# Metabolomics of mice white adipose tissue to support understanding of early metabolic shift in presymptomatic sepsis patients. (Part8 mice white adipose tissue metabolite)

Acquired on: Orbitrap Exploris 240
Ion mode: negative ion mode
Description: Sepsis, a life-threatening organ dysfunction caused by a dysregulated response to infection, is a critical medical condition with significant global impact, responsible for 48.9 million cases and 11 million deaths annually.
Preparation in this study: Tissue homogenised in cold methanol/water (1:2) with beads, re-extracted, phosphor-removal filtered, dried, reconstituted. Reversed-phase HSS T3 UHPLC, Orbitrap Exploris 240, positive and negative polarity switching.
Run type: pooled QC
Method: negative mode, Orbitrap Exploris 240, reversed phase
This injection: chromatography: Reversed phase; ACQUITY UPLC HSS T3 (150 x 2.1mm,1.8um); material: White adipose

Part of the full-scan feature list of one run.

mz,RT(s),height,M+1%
647.205,529,1.7e5,-
376.891,529,1.2e5,-
561.232,529,1.2e5,-
874.536,529,1.1e5,-
229.937,529,1.1e5,-
300.920,529,1.1e5,-
495.267,529,1.1e5,-
455.313,529,1.1e5,-
655.165,529,1.1e5,-
569.306,529,1.1e5,-
203.074,529,1.1e5,-
353.200,529,9.3e4,-
559.201,529,8.2e4,-
695.212,529,7.3e4,-
745.226,529,5.6e4,-
609.251,530,2.0e5,-
527.275,530,1.8e5,-
555.196,530,1.2e5,-
551.197,530,1.2e5,-
647.132,530,1.0e5,-
572.147,530,1.0e5,-
793.135,530,9.3e4,-
554.196,530,8.7e4,-
574.145,530,8.5e4,-
611.155,530,7.8e4,-
677.238,530,7.4e4,-
669.162,530,7.0e4,-
501.317,530,6.2e4,-
559.176,530,1.9e5,-
761.198,530,1.7e5,-
255.929,530,1.7e5,-
390.907,530,1.3e5,-
549.202,530,1.0e5,-
683.255,530,9.2e4,-
692.204,530,7.5e4,-
393.250,530,7.2e4,-
404.954,530,5.5e4,-
175.942,530,4.8e4,-
569.206,531,1.7e5,-
384.161,531,1.6e5,-
446.161,531,1.2e5,-
412.192,531,8.9e4,-
380.922,531,5.1e4,-
309.857,531,3.6e4,-
436.132,532,1.3e5,-
377.162,532,1.1e5,-
394.152,532,1.0e5,-
445.149,532,7.0e4,-
171.947,532,4.9e4,-
147.947,532,4.6e4,-
114.949,532,3.6e4,-
133.906,532,1.0e5,-
102.933,532,7.1e4,-
390.873,533,4.1e4,-
464.803,534,4.1e4,-
87.925,534,3.3e4,-
452.923,535,3.8e4,-
327.906,535,3.5e4,-
410.812,535,3.3e4,-
174.951,536,3.3e4,-
530.024,536,1.8e5,43
600.008,536,1.5e5,-
518.041,536,1.1e5,-
511.963,536,1.1e5,34
503.067,536,9.4e4,-
525.986,536,9.3e4,-
102.934,536,7.0e4,-
519.996,536,6.6e4,-
549.010,536,5.3e4,-
576.027,536,5.2e4,-
257.920,536,5.0e4,-
742.255,536,4.8e4,-
305.860,536,4.5e4,-
483.792,536,3.7e4,-
394.817,536,3.7e4,-
288.937,536,3.2e4,-
223.900,537,8.6e4,-
596.018,537,5.4e4,-
355.850,537,4.0e4,-
515.823,537,3.6e4,-
133.907,537,1.5e5,-
525.087,537,1.0e5,26
661.062,537,9.1e4,-
226.900,537,7.5e4,-
165.844,537,3.9e4,-
793.691,537,3.9e4,-
576.863,537,3.4e4,-
457.099,538,1.3e5,-
593.074,538,7.5e4,-
209.919,538,5.3e4,-
219.845,538,4.9e4,-
308.864,538,4.6e4,-
498.103,538,4.6e4,-
496.790,538,4.3e4,-
159.008,538,4.2e4,-
603.030,538,4.1e4,-
89.941,538,3.6e4,-
121.923,538,3.6e4,-
323.169,538,3.4e4,-
119.033,538,3.2e4,-
320.834,538,3.1e4,-
447.144,539,1.2e5,24
556.817,539,4.5e4,-
212.921,539,4.5e4,-
657.749,539,3.9e4,-
191.946,539,3.5e4,-
199.887,539,6.0e4,-
324.881,539,5.0e4,-
256.867,539,3.7e4,-
182.902,539,3.5e4,-
219.951,540,9.7e4,-
515.131,540,4.9e4,-
477.778,540,3.9e4,-
396.146,541,9.7e4,-
250.884,541,4.4e4,-
251.938,541,3.7e4,-
573.789,541,3.2e4,-
318.891,541,3.2e4,-
233.890,541,3.9e4,-
541.824,541,3.1e4,-
134.988,542,3.3e4,-
155.897,543,4.7e4,-
463.891,543,4.1e4,-
616.769,543,3.9e4,-
363.882,543,3.4e4,-
324.908,543,3.3e4,-
408.101,543,1.9e5,27
418.130,543,1.6e5,-
398.072,543,1.1e5,-
431.107,543,8.0e4,-
164.836,543,6.7e4,-
421.078,543,4.7e4,-
536.299,543,4.3e4,-
480.140,543,3.9e4,-
505.244,543,3.6e4,-
186.114,543,3.3e4,-
309.857,543,3.2e4,-
438.178,544,7.1e4,-
421.188,544,6.8e4,-
407.879,544,4.6e4,-
492.167,544,4.5e4,-
384.873,544,4.3e4,-
490.168,544,4.3e4,-
100.953,544,3.3e4,-
488.808,544,3.2e4,-
459.139,545,2.0e5,29
383.220,545,7.2e4,-
489.174,545,7.0e4,-
550.126,545,5.4e4,-
539.825,545,3.2e4,-
482.138,545,1.2e5,-
514.148,545,1.2e5,-
738.022,545,7.3e4,-
102.934,545,7.0e4,-
476.104,545,6.3e4,-
593.099,545,6.0e4,-
508.085,545,5.5e4,-
417.208,545,5.5e4,-
444.166,545,4.6e4,-
238.858,545,4.6e4,-
463.151,545,4.5e4,-
141.936,545,3.6e4,-
748.724,545,3.2e4,-
484.135,545,3.2e4,-
507.876,545,3.2e4,-
455.188,546,5.9e4,-
518.163,546,3.7e4,-
756.741,546,3.4e4,-
406.862,546,3.3e4,-
171.947,547,5.4e4,-
121.905,547,5.2e4,-
83.931,547,5.1e4,-
241.914,547,4.9e4,-
174.951,547,3.8e4,-
102.934,547,6.9e4,-
451.808,547,3.2e4,-
542.249,548,1.6e5,35
522.192,548,1.1e5,-
152.978,548,3.8e4,-
532.220,549,2.0e5,-
534.217,549,7.1e4,-
545.197,549,4.6e4,-
223.951,549,4.2e4,-
744.784,549,3.6e4,-
380.922,550,3.9e4,-
398.887,550,3.3e4,-
219.951,551,9.3e4,-
183.856,551,6.5e4,-
212.921,551,4.2e4,-
576.862,551,4.2e4,-
602.765,551,3.3e4,-
262.911,551,3.2e4,-
357.922,551,3.1e4,-
489.214,551,1.9e5,18
506.204,551,9.4e4,-
635.145,551,5.6e4,-
567.157,551,5.2e4,-
390.873,551,4.2e4,-
204.897,551,3.8e4,-
271.874,551,3.4e4,-
